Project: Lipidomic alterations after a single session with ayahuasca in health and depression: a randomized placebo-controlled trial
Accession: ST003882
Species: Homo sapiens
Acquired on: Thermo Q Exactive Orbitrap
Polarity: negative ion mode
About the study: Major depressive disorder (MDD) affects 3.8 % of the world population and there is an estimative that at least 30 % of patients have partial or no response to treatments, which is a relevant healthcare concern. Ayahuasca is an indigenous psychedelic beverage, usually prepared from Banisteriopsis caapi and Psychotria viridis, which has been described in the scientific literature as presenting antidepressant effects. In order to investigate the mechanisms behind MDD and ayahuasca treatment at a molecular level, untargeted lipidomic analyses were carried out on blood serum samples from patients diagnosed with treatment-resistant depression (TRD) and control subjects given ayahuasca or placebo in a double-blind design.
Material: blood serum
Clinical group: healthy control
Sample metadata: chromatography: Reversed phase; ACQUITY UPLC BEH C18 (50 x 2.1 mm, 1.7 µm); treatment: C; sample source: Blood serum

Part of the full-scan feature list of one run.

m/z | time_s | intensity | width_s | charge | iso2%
496.9261 | 795 | 2.5e5 | 7 | - | -
449.0976 | 795 | 2.5e5 | 11 | - | -
244.0437 | 795 | 2.4e5 | 8 | - | -
141.0242 | 795 | 2.4e5 | 10 | - | -
900.5944 | 795 | 2.4e5 | 4 | - | -
196.9515 | 795 | 2.1e5 | 9 | - | -
297.1703 | 795 | 2.0e5 | 11 | - | -
750.5436 | 795 | 4.7e5 | 7 | - | -
742.5390 | 795 | 4.3e5 | 17 | - | -
819.5943 | 795 | 3.3e5 | 22 | - | -
364.9785 | 795 | 3.2e5 | 10 | - | -
445.2435 | 795 | 2.9e5 | 8 | - | -
479.3224 | 795 | 2.8e5 | 8 | - | -
522.9679 | 795 | 2.4e5 | 8 | - | -
531.2832 | 795 | 2.3e5 | 8 | - | -
423.1789 | 795 | 2.2e5 | 8 | - | -
445.2075 | 795 | 2.1e5 | 3 | - | -
551.0320 | 796 | 4.6e5 | 9 | - | -
483.0011 | 796 | 3.5e5 | 6 | - | -
389.0765 | 796 | 3.4e5 | 21 | - | -
250.9815 | 796 | 3.0e5 | 19 | - | -
361.2231 | 796 | 2.6e5 | 9 | - | -
149.0093 | 796 | 2.3e5 | 4 | - | -
376.1954 | 796 | 1.9e5 | 7 | - | -
146.0247 | 796 | 1.6e5 | 5 | - | -
416.9739 | 797 | 4.0e5 | 19 | - | -
441.9421 | 797 | 3.5e5 | 17 | - | -
315.0399 | 797 | 3.0e5 | 5 | - | -
117.0557 | 797 | 2.6e5 | 18 | - | -
358.9459 | 797 | 2.5e5 | 12 | - | -
239.1286 | 797 | 2.5e5 | 6 | - | -
125.0971 | 797 | 2.3e5 | 11 | - | -
385.1868 | 797 | 2.1e5 | 10 | - | -
207.0662 | 797 | 2.0e5 | 10 | - | -
159.1026 | 797 | 2.0e5 | 6 | - | -
239.0535 | 797 | 4.8e5 | 11 | - | -
309.0317 | 797 | 4.5e5 | 32 | - | -
303.0398 | 797 | 3.6e5 | 11 | - | -
225.0380 | 797 | 3.3e5 | 9 | - | -
125.0607 | 797 | 3.0e5 | 16 | - | -
376.9537 | 797 | 2.7e5 | 10 | - | -
285.1344 | 797 | 2.7e5 | 7 | - | -
431.0297 | 797 | 2.6e5 | 16 | - | -
146.0539 | 797 | 2.6e5 | 16 | - | -
751.5460 | 797 | 2.5e5 | 5 | - | -
183.1025 | 797 | 2.4e5 | 6 | - | -
433.2078 | 797 | 2.3e5 | 4 | - | -
704.0077 | 797 | 1.8e5 | 8 | - | -
241.1803 | 797 | 1.8e5 | 5 | - | -
506.9545 | 798 | 3.9e5 | 3 | - | -
199.0611 | 798 | 3.1e5 | 15 | - | -
153.0920 | 798 | 2.9e5 | 8 | - | -
656.9672 | 798 | 2.6e5 | 3 | - | -
319.0336 | 798 | 2.5e5 | 9 | - | -
434.9320 | 799 | 5.0e5 | 16 | - | -
440.9646 | 799 | 5.0e5 | 19 | - | -
424.9522 | 799 | 3.3e5 | 16 | - | -
402.9973 | 799 | 3.2e5 | 15 | - | -
183.0329 | 799 | 2.9e5 | 16 | - | -
455.0134 | 799 | 2.9e5 | 8 | - | -
314.9277 | 799 | 2.6e5 | 11 | - | -
203.0925 | 799 | 2.6e5 | 43 | - | -
285.1708 | 799 | 2.5e5 | 28 | - | -
289.1657 | 799 | 2.5e5 | 10 | - | -
443.0453 | 799 | 2.4e5 | 13 | - | -
307.0954 | 799 | 2.1e5 | 7 | - | -
437.0266 | 799 | 2.0e5 | 9 | - | -
197.0437 | 799 | 2.0e5 | 4 | - | -
340.9872 | 799 | 1.9e5 | 10 | - | -
452.2938 | 800 | 4.8e5 | 15 | - | -
613.0021 | 800 | 3.9e5 | 14 | - | -
560.9880 | 800 | 3.5e5 | 7 | - | -
208.9346 | 800 | 3.4e5 | 19 | - | -
550.9201 | 800 | 2.4e5 | 9 | - | -
454.9398 | 800 | 2.0e5 | 6 | - | -
688.9884 | 800 | 3.4e5 | 12 | - | -
260.9814 | 800 | 2.1e5 | 6 | - | -
412.9499 | 800 | 2.1e5 | 6 | - | -
254.9610 | 801 | 5.0e5 | 16 | - | -
492.9615 | 801 | 3.2e5 | 14 | - | -
220.9808 | 801 | 2.7e5 | 23 | - | -
285.9939 | 801 | 2.7e5 | 14 | - | -
401.9994 | 801 | 2.6e5 | 15 | - | -
417.2491 | 801 | 2.4e5 | 4 | - | -
373.0103 | 802 | 4.7e5 | 13 | - | -
596.9562 | 802 | 4.6e5 | 16 | - | -
209.0042 | 802 | 4.5e5 | 16 | - | -
519.0309 | 802 | 4.3e5 | 8 | - | -
342.9486 | 802 | 3.7e5 | 11 | - | -
213.0768 | 802 | 3.4e5 | 72 | - | -
197.0820 | 802 | 2.6e5 | 10 | - | -
260.9460 | 802 | 2.5e5 | 8 | - | -
127.0400 | 802 | 2.4e5 | 7 | - | -
412.8953 | 802 | 2.4e5 | 9 | - | -
418.9352 | 802 | 2.1e5 | 4 | - | -
213.1134 | 802 | 2.0e5 | 4 | - | -
275.9649 | 802 | 1.9e5 | 7 | - | -
396.9308 | 802 | 1.8e5 | 8 | - | -
516.9342 | 802 | 3.0e5 | 12 | - | -
196.9514 | 802 | 2.0e5 | 9 | - | -
650.9507 | 803 | 4.8e5 | 13 | - | -
237.9927 | 803 | 4.3e5 | 17 | - | -
428.9148 | 803 | 3.9e5 | 14 | - | -
129.9757 | 803 | 3.8e5 | 16 | - | -
286.0030 | 803 | 3.4e5 | 57 | - | -
510.9663 | 803 | 2.4e5 | 8 | - | -
287.9650 | 803 | 1.8e5 | 6 | - | -
300.2627 | 803 | 1.7e5 | 4 | - | -
336.9664 | 804 | 4.1e5 | 19 | - | -
498.9661 | 804 | 3.1e5 | 9 | - | -
205.9618 | 804 | 2.9e5 | 10 | - | -
832.9123 | 804 | 2.5e5 | 7 | - | -
617.9587 | 804 | 2.2e5 | 15 | - | -
541.9728 | 805 | 3.9e5 | 19 | - | -
590.9384 | 805 | 3.8e5 | 11 | - | -
351.0159 | 805 | 3.8e5 | 9 | - | -
385.0017 | 805 | 3.2e5 | 19 | - | -
361.9893 | 805 | 3.2e5 | 21 | - | -
241.0565 | 805 | 2.9e5 | 19 | - | -
433.0190 | 805 | 2.1e5 | 8 | - | -
192.9949 | 805 | 2.1e5 | 9 | - | -
672.9338 | 805 | 4.5e5 | 11 | - | -
434.9477 | 805 | 4.2e5 | 19 | - | -
580.9693 | 805 | 3.6e5 | 16 | - | -
206.9803 | 805 | 3.3e5 | 21 | - | -
510.9179 | 805 | 3.2e5 | 9 | - | -
276.9312 | 805 | 2.8e5 | 12 | - | -
380.0048 | 805 | 2.8e5 | 9 | - | -
502.9881 | 805 | 2.6e5 | 16 | - | -
576.9477 | 805 | 2.3e5 | 7 | - | -
135.0451 | 805 | 2.2e5 | 18 | - | -
412.9500 | 805 | 2.1e5 | 7 | - | -
558.9871 | 806 | 4.5e5 | 16 | - | -
754.9360 | 806 | 4.5e5 | 14 | - | -
738.9601 | 806 | 4.4e5 | 11 | - | -
610.9949 | 806 | 3.7e5 | 15 | - | -
618.9771 | 806 | 3.7e5 | 20 | - | -
748.9191 | 806 | 3.2e5 | 12 | - | -
188.9718 | 806 | 3.0e5 | 14 | - | -
189.0072 | 806 | 2.9e5 | 17 | - | -
155.1076 | 806 | 2.8e5 | 5 | - | -
606.0260 | 806 | 2.4e5 | 4 | - | -
379.1538 | 806 | 2.2e5 | 4 | - | -
427.0017 | 807 | 4.6e5 | 10 | - | -
376.9869 | 807 | 3.7e5 | 15 | - | -
122.0611 | 807 | 3.5e5 | 18 | - | -
197.9629 | 807 | 3.5e5 | 11 | - | -
462.9688 | 807 | 3.3e5 | 10 | - | -
220.0105 | 807 | 3.2e5 | 13 | - | -
450.1978 | 807 | 2.9e5 | 15 | - | -
379.9883 | 807 | 2.9e5 | 5 | - | -
188.0103 | 807 | 2.7e5 | 18 | - | -
840.9591 | 807 | 2.7e5 | 8 | - | -
516.9512 | 807 | 2.6e5 | 14 | - | -
830.9201 | 808 | 4.8e5 | 9 | - | -
554.9715 | 808 | 4.2e5 | 10 | - | -
542.9912 | 808 | 3.6e5 | 9 | - | -
657.9563 | 808 | 3.2e5 | 8 | 1 | -
584.9914 | 808 | 2.9e5 | 12 | - | -
623.9758 | 808 | 2.7e5 | 15 | - | -
508.9366 | 808 | 2.7e5 | 7 | - | -
616.9881 | 808 | 2.3e5 | 20 | - | -
255.9486 | 808 | 2.2e5 | 9 | - | -
226.1450 | 808 | 2.0e5 | 15 | - | -
520.9966 | 808 | 1.8e5 | 5 | - | -
224.0228 | 808 | 1.7e5 | 6 | - | -
314.9800 | 808 | 4.9e5 | 23 | - | -
467.3133 | 808 | 3.6e5 | 4 | - | -
355.0106 | 808 | 3.4e5 | 5 | - | -
345.0344 | 808 | 3.1e5 | 17 | - | -
536.2708 | 808 | 2.8e5 | 14 | - | -
636.9757 | 808 | 2.8e5 | 8 | - | -
552.2657 | 808 | 2.7e5 | 12 | - | -
583.0287 | 808 | 2.6e5 | 12 | - | -
353.1372 | 808 | 2.1e5 | 12 | - | -
382.9820 | 808 | 2.0e5 | 5 | - | -
405.2127 | 808 | 1.8e5 | 10 | - | -
540.2662 | 808 | 1.6e5 | 5 | - | -
472.9693 | 809 | 4.5e5 | 10 | - | -
287.0445 | 809 | 4.0e5 | 21 | - | -
552.9698 | 809 | 3.6e5 | 10 | - | -
773.9769 | 809 | 3.4e5 | 11 | - | -
682.0113 | 809 | 3.1e5 | 10 | - | -
478.2294 | 809 | 2.4e5 | 12 | - | -
535.9561 | 809 | 2.4e5 | 9 | - | -
675.9948 | 809 | 2.2e5 | 14 | - | -
670.5739 | 809 | 2.2e5 | 10 | - | -
425.0400 | 809 | 2.0e5 | 11 | - | -
228.2048 | 809 | 1.6e5 | 5 | - | -
459.0009 | 810 | 4.8e5 | 12 | - | -
763.0125 | 810 | 2.7e5 | 4 | - | -
352.9178 | 810 | 2.6e5 | 10 | - | -
509.2517 | 810 | 2.5e5 | 8 | - | -
630.9582 | 810 | 2.2e5 | 17 | - | -
198.1133 | 810 | 2.1e5 | 14 | - | -
230.0278 | 810 | 1.6e5 | 19 | - | -
545.2968 | 810 | 1.4e5 | 7 | - | -
536.9739 | 810 | 4.2e5 | 15 | - | -
475.2542 | 810 | 3.3e5 | 3 | - | -
489.2704 | 810 | 2.3e5 | 14 | - | -
